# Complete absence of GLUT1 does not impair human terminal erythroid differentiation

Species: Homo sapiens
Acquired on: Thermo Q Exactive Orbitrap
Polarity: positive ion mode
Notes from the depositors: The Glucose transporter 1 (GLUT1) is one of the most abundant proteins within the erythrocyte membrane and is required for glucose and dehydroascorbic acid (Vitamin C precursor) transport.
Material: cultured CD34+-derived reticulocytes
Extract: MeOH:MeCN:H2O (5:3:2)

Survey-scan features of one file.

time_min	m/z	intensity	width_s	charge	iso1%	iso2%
0.63	468.078	1.3e5	2	-	-	-
0.63	223.972	1.3e5	3	-	-	-
0.63	209.956	1.3e5	2	-	-	-
0.63	338.905	1.2e5	2	-	-	-
0.63	454.062	1.2e5	2	-	-	-
0.63	290.765	1.1e5	2	-	-	-
0.63	566.819	9.8e4	2	-	-	-
0.63	369.249	9.4e4	1	-	-	-
0.63	476.045	9.4e4	2	-	-	-
0.63	231.938	9.3e4	3	-	-	-
0.63	273.923	9.2e4	2	-	-	-
0.63	266.970	9.2e4	2	-	-	-
0.63	420.659	8.8e4	2	-	-	-
0.63	408.952	8.7e4	2	-	-	-
0.63	484.052	8.6e4	1	-	-	-
0.63	404.685	8.5e4	2	-	-	-
0.63	422.657	8.0e4	1	-	-	-
0.63	584.825	7.0e4	1	-	-	-
0.63	274.792	6.2e4	2	-	-	-
0.63	131.047	5.9e4	1	-	-	-
0.63	228.813	2.8e5	2	-	-	-
0.63	229.980	2.8e5	2	-	-	-
0.63	230.810	2.7e5	2	-	-	-
0.63	403.028	2.5e5	3	-	-	-
0.63	288.768	2.2e5	2	-	-	-
0.63	154.880	2.2e5	3	-	-	-
0.63	318.969	2.1e5	2	-	-	-
0.63	198.862	2.1e5	2	-	-	-
0.63	245.954	2.0e5	2	-	-	-
0.63	434.976	2.0e5	4	-	-	-
0.63	156.877	1.8e5	2	-	-	-
0.63	334.943	1.8e5	2	-	-	-
0.63	221.042	1.8e5	3	-	-	-
0.63	286.771	1.7e5	2	-	-	-
0.63	489.114	1.6e5	3	-	-	-
0.63	336.940	1.5e5	2	-	-	-
0.63	229.058	1.4e5	2	-	-	-
0.63	306.740	1.4e5	1	-	-	-
0.63	399.090	1.4e5	2	-	-	-
0.63	246.784	1.3e5	2	-	-	-
